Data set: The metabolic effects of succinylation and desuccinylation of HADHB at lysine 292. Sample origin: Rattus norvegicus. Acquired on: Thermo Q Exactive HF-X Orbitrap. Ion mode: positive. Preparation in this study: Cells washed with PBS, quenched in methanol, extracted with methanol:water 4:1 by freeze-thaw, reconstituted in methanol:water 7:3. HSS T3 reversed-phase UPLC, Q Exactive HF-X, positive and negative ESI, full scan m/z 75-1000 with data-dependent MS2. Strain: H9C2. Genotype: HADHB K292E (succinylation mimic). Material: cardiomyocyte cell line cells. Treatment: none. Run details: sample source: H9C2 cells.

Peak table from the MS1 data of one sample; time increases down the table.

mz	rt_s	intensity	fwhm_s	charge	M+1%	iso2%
699.5029	176	8.5e5	5	-	-	-
202.0465	176	6.8e5	4	-	-	-
322.7028	177	2.2e6	5	-	-	-
823.7655	177	2.0e6	15	-	-	-
105.0339	177	1.5e6	9	-	-	-
83.0665	177	8.2e5	6	-	-	-
549.6203	178	8.3e6	11	-	-	-
180.0657	178	2.4e6	11	-	-	-
271.0773	178	2.0e6	7	-	-	-
379.2241	178	1.9e6	5	-	-	-
618.5720	178	1.9e6	14	-	-	-
213.0736	178	1.1e6	6	-	-	-
89.0795	178	9.7e5	41	-	-	-
549.1788	178	5.2e6	9	-	-	-
618.4479	178	5.0e6	11	-	-	-
681.3546	178	1.5e6	10	-	-	-
420.9941	178	1.1e6	3	-	-	-
616.1930	178	9.1e5	7	-	-	-
226.0974	178	6.7e5	14	-	-	-
617.6993	179	6.2e6	11	-	-	-
706.3655	179	5.8e6	11	-	-	-
262.1115	179	5.7e6	6	-	-	-
313.1617	179	2.0e6	8	-	-	-
706.6564	179	1.7e6	8	-	-	-
824.0943	179	1.5e6	6	-	-	-
268.9980	179	1.3e6	113	-	-	-
823.4263	179	1.2e6	11	-	-	-
319.1721	179	1.0e6	5	-	-	-
314.2174	179	1.0e6	4	-	-	-
83.0500	179	8.0e5	15	-	-	-
202.0897	179	7.7e5	9	-	-	-
147.0762	179	7.3e5	24	-	-	-
228.1290	179	7.0e5	11	-	-	-
706.0836	180	8.5e6	11	-	-	-
705.9426	180	7.4e6	11	-	-	-
706.5148	180	3.6e6	11	-	-	-
144.1749	180	3.4e6	7	-	-	-
549.8445	180	3.4e6	11	-	-	-
774.1442	180	2.2e6	4	-	-	-
823.6006	180	1.9e6	8	3	104	-
409.1843	180	1.9e6	6	-	-	-
696.3060	180	1.6e6	5	3	116	-
479.2672	180	1.5e6	6	-	-	-
475.9377	180	1.3e6	5	3	73	-
195.0993	180	1.2e6	10	-	-	-
706.2245	181	7.9e6	11	-	-	-
393.2105	181	5.7e6	5	1	17	-
371.2274	181	4.3e6	6	1	18	-
705.7935	181	2.6e6	11	1	47	-
549.9590	181	2.1e6	6	-	-	-
113.0964	181	1.1e6	49	-	-	-
612.5718	181	1.1e6	5	-	-	-
404.5849	181	8.9e5	4	-	-	-
330.0091	181	6.8e5	9	-	-	-
289.1261	181	6.6e5	5	-	-	-
493.2629	182	2.5e6	5	2	55	-
767.3431	182	1.7e6	4	3	115	-
774.3979	182	1.6e6	5	-	-	-
402.2223	182	9.4e5	4	-	-	-
88.5096	182	7.6e5	4	-	-	-
97.0655	182	4.0e6	25	-	-	-
110.5224	182	3.8e6	215	-	-	-
550.0691	182	1.2e6	5	-	-	-
146.9806	182	9.7e5	104	-	-	-
522.2158	182	9.2e5	5	-	-	-
768.3388	182	8.2e5	8	-	-	-
341.4062	182	6.8e5	9	-	-	-
187.0952	182	6.6e5	4	-	-	-
638.7981	183	3.2e6	5	2	70	-
109.0227	183	3.0e6	227	-	-	-
696.9679	183	1.1e6	8	-	-	-
254.1023	183	9.3e5	5	-	-	-
134.0450	183	8.0e5	26	-	-	-
493.7047	184	3.9e6	5	2	56	-
986.3952	184	2.8e6	5	1	53	-
255.1206	184	1.8e6	6	-	-	-
620.9367	184	1.5e6	41	-	-	-
213.1101	184	1.5e6	11	-	-	-
188.1280	184	1.1e6	7	-	-	-
895.1779	184	1.1e6	5	-	-	-
355.9448	184	8.7e5	5	-	-	-
156.0484	184	7.5e5	3	-	-	-
257.1870	184	7.4e5	4	-	-	-
256.2640	184	7.2e5	34	-	-	-
421.7512	185	2.7e6	5	2	43	-
355.6925	185	1.2e6	7	-	-	-
895.4218	185	7.7e5	4	-	-	-
369.3527	185	7.3e5	14	-	-	-
456.1544	185	6.7e5	6	-	-	-
102.0919	185	5.4e6	130	-	-	-
149.1177	185	1.2e6	7	-	-	-
126.0918	185	9.3e5	7	-	-	-
433.8285	185	7.2e5	4	-	-	-
149.0962	185	6.6e5	18	-	-	-
202.0864	186	5.3e6	5	1	14	-
171.0993	186	3.4e6	11	-	-	-
464.7552	186	1.6e6	5	2	60	-
233.0956	186	7.8e5	5	-	-	-
129.0546	186	6.7e5	12	-	-	-
219.1134	187	6.6e6	5	1	14	-
283.6019	187	1.5e6	11	-	-	-
409.5710	187	1.3e6	4	-	-	-
243.1348	187	1.0e6	7	-	-	-
160.0757	187	8.2e5	4	-	-	-
236.9569	187	7.6e5	68	-	-	-
176.1044	188	1.4e6	5	-	-	-
144.9824	188	2.2e6	248	-	-	-
502.5127	188	1.5e6	5	-	-	-
316.2240	188	1.1e6	8	-	-	-
215.1262	189	4.9e6	10	-	-	-
289.1620	189	8.2e5	8	-	-	-
550.9717	189	7.0e5	5	-	-	-
437.2365	190	4.0e6	6	1	19	-
221.1048	190	1.5e6	6	-	-	-
502.2624	190	1.3e6	6	2	95	-
453.2109	190	1.2e6	5	-	-	-
358.2443	190	1.1e6	5	-	-	-
193.1437	190	9.5e5	12	-	-	-
226.1440	190	8.1e5	7	-	-	-
415.2532	191	2.5e6	6	-	-	-
508.9595	191	2.4e6	5	3	74	-
572.3148	191	1.6e6	5	-	-	-
506.7586	191	1.2e6	4	-	-	-
239.1256	191	9.8e5	8	-	-	-
238.1105	191	8.1e5	3	-	-	-
557.3292	191	7.8e5	5	-	-	-
145.0649	191	7.2e5	9	-	-	-
379.8639	191	1.9e6	5	-	-	-
623.3223	191	9.5e5	6	-	-	-
277.0481	191	8.4e5	6	-	-	-
112.0508	191	7.4e5	37	-	-	-
305.1163	192	1.5e6	6	-	-	-
253.1419	192	7.7e5	9	-	-	-
134.0603	192	7.2e5	8	-	-	-
310.1142	192	7.0e5	32	-	-	-
279.1718	193	4.6e6	4	-	-	-
210.0589	193	8.2e5	5	-	-	-
705.7911	193	7.8e5	4	-	-	-
430.0109	193	7.6e5	8	-	-	-
80.0500	194	9.1e6	6	-	-	-
83.0648	194	1.2e6	14	-	-	-
521.7943	194	1.1e6	5	-	-	-
891.3506	194	9.9e5	5	-	-	-
537.7811	194	6.8e5	5	-	-	-
241.1101	195	8.9e6	6	2	29	-
338.1962	195	1.1e6	6	-	-	-
183.1127	195	1.0e6	7	-	-	-
80.0500	196	8.5e6	3	-	-	-
481.2113	196	3.1e6	6	1	30	-
891.4949	196	1.4e6	6	-	-	-
891.7850	196	1.4e6	7	-	-	-
160.0430	196	1.4e6	7	-	-	-
891.6387	196	1.3e6	5	-	-	-
322.1771	196	1.2e6	6	-	-	-
83.0667	196	7.8e5	13	-	-	-
116.1075	197	8.1e6	7	1	6	-
476.3080	197	7.7e6	7	1	21	-
194.0812	197	3.2e6	7	-	-	-
481.2612	197	2.6e6	6	-	-	-
120.0559	197	2.2e6	7	-	-	-
291.1000	197	2.1e6	14	1	26	-
458.2619	197	1.1e6	9	-	-	-
553.2705	197	9.8e5	4	-	-	-
344.2104	197	9.7e5	14	-	-	-
457.8587	198	2.4e6	8	-	-	-
197.0790	198	1.9e6	7	-	-	-
459.2808	198	1.7e6	5	-	-	-
111.5190	198	1.1e6	41	-	-	-
466.6661	198	8.8e5	7	-	-	-
112.5197	198	8.2e5	38	-	-	-
245.5909	198	8.0e5	7	-	-	-
528.7984	199	3.1e6	5	2	62	-
744.0892	199	1.7e6	9	-	-	-
237.1096	199	1.1e6	23	-	-	-
318.1815	199	9.6e5	5	-	-	-
429.7597	199	9.0e5	10	-	-	-
251.0472	199	7.3e5	7	-	-	-
458.0613	200	1.8e6	7	-	-	-
469.2614	200	1.2e6	9	-	-	-
472.2675	200	9.9e5	5	-	-	-
463.8638	200	9.1e5	6	-	-	-
344.0090	200	7.2e5	14	-	-	-
579.5772	200	7.1e5	5	-	-	-
265.1767	200	6.6e5	10	-	-	-
446.8564	200	7.9e6	9	-	-	-
501.7565	200	4.0e6	6	2	52	-
743.0871	200	3.8e6	8	3	130	-
572.0720	200	2.2e6	7	-	-	-
457.6578	200	2.2e6	6	-	-	-
262.1115	200	1.6e6	6	-	-	-
571.8226	200	1.5e6	10	2	92	-
146.0191	200	1.3e6	161	-	-	-
402.2716	200	1.1e6	5	-	-	-
579.6212	200	9.6e5	4	3	73	-
539.0620	200	9.2e5	6	-	-	-
182.0323	200	8.6e5	31	-	-	-
333.1886	200	8.3e5	8	-	-	-
223.0951	200	7.6e5	16	-	-	-
463.6612	200	7.3e5	8	-	-	-
111.1170	201	9.2e6	6	1	10	-
210.1097	201	3.1e6	6	-	-	-
469.4635	201	1.5e6	5	-	-	-
288.0691	201	1.3e6	7	-	-	-
466.4679	201	1.1e6	5	-	-	-
638.0031	201	1.1e6	5	-	-	-
586.5749	201	9.1e5	5	-	-	-
328.2336	201	9.0e5	5	-	-	-
460.6629	201	8.1e5	9	-	-	-
269.1068	201	7.9e5	9	-	-	-
272.1849	201	6.8e5	4	-	-	-
80.0500	202	9.4e6	6	-	-	-
188.1279	202	6.0e6	6	-	-	-
170.1172	202	5.2e6	6	-	-	-
447.0570	202	2.8e6	8	-	-	-
142.1225	202	2.6e6	8	-	-	-
743.7502	202	2.5e6	10	-	-	-
351.8635	202	2.4e6	5	3	61	-
718.9044	202	1.3e6	3	-	-	-
655.3748	202	1.1e6	4	3	104	-
602.3189	202	1.1e6	7	-	-	-
586.3317	202	1.0e6	7	-	-	-
267.1203	202	9.3e5	20	-	-	-
124.1123	202	9.3e5	7	-	-	-
155.0705	202	8.0e5	35	-	-	-
259.1118	202	6.7e5	10	-	-	-
558.5681	203	2.6e6	7	-	-	-
245.1864	203	1.4e6	7	-	-	-
329.1579	203	1.2e6	5	-	-	-
300.0899	203	1.2e6	5	-	-	-
470.1577	203	1.2e6	5	-	-	-
229.1435	203	6.8e5	13	-	-	-
559.3205	203	2.0e6	5	2	60	-
313.1555	203	9.5e5	4	-	-	-
466.2703	203	9.0e5	8	-	-	-
158.1175	203	7.4e5	5	-	-	-
123.1169	204	4.8e6	6	-	-	-
107.0857	204	2.9e6	8	-	-	-
169.1223	204	2.5e6	8	-	-	-
126.0333	204	9.1e5	62	-	-	-
157.1223	204	8.8e5	64	-	-	-
174.1129	204	8.1e5	16	-	-	-
520.3319	205	5.1e6	6	1	30	-
381.1016	205	2.7e6	10	2	45	-
438.1365	205	2.3e6	11	-	-	-
618.0713	205	1.5e6	6	-	-	-
525.2880	205	1.4e6	5	-	-	-
204.1234	205	1.1e6	9	-	-	-
701.1441	205	9.8e5	5	-	-	-
503.3048	205	8.3e5	5	-	-	-
433.2453	205	8.2e5	3	-	-	-
258.1156	206	2.7e6	10	-	-	-
298.1085	206	1.8e6	6	-	-	-
828.4171	206	1.4e6	7	-	-	-
126.0918	206	1.2e6	9	-	-	-
83.0663	206	7.7e5	5	-	-	-
202.0899	206	1.5e6	6	-	-	-
211.0945	206	1.4e6	9	-	-	-
390.5334	206	1.2e6	7	-	-	-
560.3143	206	8.2e5	5	-	-	-
89.0087	206	7.4e5	25	-	-	-
241.1091	207	5.5e6	6	2	25	-
407.2013	207	2.5e6	5	2	46	-
838.0737	207	1.6e6	6	-	-	-
170.0815	207	1.6e6	7	-	-	-
192.0635	207	1.4e6	6	-	-	-
253.1419	207	9.8e5	11	-	-	-
466.5891	207	8.6e5	5	-	-	-
224.0743	207	7.7e5	5	-	-	-
145.0649	207	7.1e5	5	-	-	-
83.0665	207	7.1e5	6	-	-	-
211.1442	207	7.0e5	4	-	-	-
481.2111	208	4.1e6	6	1	27	-
505.6955	208	2.9e6	10	-	-	-
128.1075	208	1.8e6	8	-	-	-
420.1796	208	1.4e6	15	-	-	-
260.1858	208	1.3e6	6	-	-	-
332.1632	208	1.1e6	6	-	-	-
156.1385	208	8.1e5	74	-	-	-
98.0141	208	7.2e5	5	-	-	-
199.0946	209	4.5e6	23	-	-	-
631.3626	209	2.0e6	10	-	-	-
464.2073	209	1.4e6	9	-	-	-
838.4103	209	1.2e6	6	-	-	-
138.0548	209	1.2e6	8	-	-	-
228.1050	209	1.1e6	5	-	-	-
679.3640	209	1.1e6	5	-	-	-
335.2791	209	9.6e5	73	-	-	-
560.1150	209	8.6e5	5	-	-	-
91.5053	209	7.7e5	27	-	-	-
241.1325	209	7.2e5	4	-	-	-
631.6171	209	2.2e6	8	-	-	-
828.0868	209	2.0e6	21	3	100	-
531.1029	209	1.7e6	5	-	-	-
552.8437	209	8.3e5	8	-	-	-
446.2933	209	7.8e5	4	-	-	-
505.4944	210	4.1e6	8	-	-	-
505.2935	210	2.6e6	10	-	-	-
531.5033	210	2.2e6	5	-	-	-
387.1433	210	2.2e6	6	-	-	-
301.0191	210	1.9e6	19	-	-	-
552.2866	210	1.8e6	5	-	-	-
269.1353	210	1.8e6	15	-	-	-
663.8752	210	1.2e6	9	-	-	-
199.1326	210	1.1e6	11	-	-	-
423.2303	210	9.9e5	3	-	-	-
262.1477	210	9.7e5	8	-	-	-
622.0722	210	9.4e5	7	-	-	-
516.8955	210	8.9e5	5	-	-	-
588.8080	210	8.6e5	3	-	-	-
214.0902	210	8.1e5	4	-	-	-
632.1191	210	8.1e5	8	-	-	-
274.1113	210	7.8e5	5	-	-	-
377.2150	210	7.4e5	4	-	-	-
312.1258	210	7.1e5	5	-	-	-
250.1104	210	7.0e5	4	-	-	-
564.3586	211	3.3e6	6	-	-	-
441.0899	211	2.7e6	6	-	-	-
531.3014	211	1.8e6	8	-	-	-
353.0643	211	1.8e6	8	-	-	-
579.8006	211	1.7e6	6	2	78	-
505.8969	211	1.6e6	15	-	-	-
290.1428	211	1.6e6	5	-	-	-
743.4229	211	1.5e6	5	-	-	-
149.1177	211	1.1e6	10	-	-	-
577.3220	211	1.0e6	5	3	113	-
664.1228	211	9.6e5	5	-	-	-
85.0653	211	7.0e5	32	-	-	-
195.0998	212	1.8e6	16	-	-	-
472.6090	212	1.7e6	7	3	115	-
372.2582	212	1.4e6	6	-	-	-
631.8638	212	1.4e6	13	-	-	-
476.2747	212	8.4e5	5	-	-	-
217.0647	212	7.7e5	8	-	-	-
506.0923	212	7.1e5	6	-	-	-
604.3709	212	1.8e6	5	2	72	-
549.8076	212	1.8e6	4	2	65	-
206.0404	212	9.5e5	92	-	-	-
727.3791	212	9.3e5	5	-	-	-
531.7015	212	9.3e5	8	-	-	-
243.1211	212	8.6e5	7	-	-	-
192.1021	212	7.8e5	5	-	-	-
206.9918	212	7.3e5	74	-	-	-
88.2772	213	2.2e6	9	-	-	-
174.0586	213	2.1e6	8	-	-	-
270.1119	213	2.0e6	5	-	-	-
621.9441	213	1.6e6	17	-	-	-
397.0817	213	1.5e6	10	-	-	-
828.2630	213	1.5e6	21	-	-	-
88.2808	213	1.4e6	9	-	-	-
207.0997	213	9.6e5	5	-	-	-
446.1957	213	7.1e5	10	-	-	-
335.1063	214	5.9e6	9	1	17	-
114.0377	214	3.4e6	8	-	-	-
128.0530	214	2.1e6	9	-	-	-
129.0914	214	2.0e6	17	-	-	-
670.1715	214	1.7e6	5	-	-	-
783.7398	214	1.6e6	4	-	-	-
271.1154	214	1.5e6	8	-	-	-
670.3687	214	1.5e6	4	-	-	-
263.1213	214	1.3e6	7	-	-	-
476.5263	214	8.0e5	14	-	-	-
669.5680	215	1.9e6	7	-	-	-
309.1812	215	1.4e6	4	-	-	-
254.1211	215	1.0e6	8	-	-	-
83.0665	215	9.8e5	7	-	-	-
177.1120	215	8.7e5	23	-	-	-
669.7641	215	2.9e6	6	-	-	-
669.9665	215	2.3e6	4	-	-	-
828.2510	215	2.0e6	8	-	-	-
152.0164	215	1.5e6	8	-	-	-
709.0431	215	1.5e6	4	3	78	-
359.1342	215	1.4e6	6	-	-	-
612.1816	215	9.2e5	20	-	-	-
80.0500	216	9.7e6	10	-	-	-
624.9055	216	3.4e6	4	-	-	-
608.3864	216	1.8e6	6	-	-	-
127.0756	216	1.7e6	53	-	-	-
624.7037	216	1.2e6	7	-	-	-
625.1069	217	2.7e6	5	-	-	-
155.1181	217	2.1e6	5	-	-	-
187.0455	217	1.8e6	108	-	-	-
99.5126	217	7.5e5	26	-	-	-
499.2576	217	7.1e5	6	-	-	-
238.2287	217	7.0e5	4	-	-	-
625.3073	218	2.2e6	3	-	-	-
625.5004	218	1.3e6	5	-	-	-
549.2885	218	1.2e6	10	3	80	-
111.5413	218	7.6e5	22	-	-	-
740.9492	218	7.3e5	7	-	-	-
181.6441	218	7.1e5	4	-	-	-
654.8968	218	9.0e6	5	2	77	-
255.1206	218	3.0e6	7	-	-	-
416.2860	218	1.2e6	6	-	-	-
521.2955	218	1.0e6	6	-	-	-
186.1368	219	4.0e6	6	-	-	-
98.0606	219	1.5e6	13	-	-	-
238.1073	219	9.1e5	5	-	-	-
261.0896	219	7.6e5	7	-	-	-
132.0658	219	7.5e5	35	-	-	-
436.1740	220	8.8e6	6	1	21	-
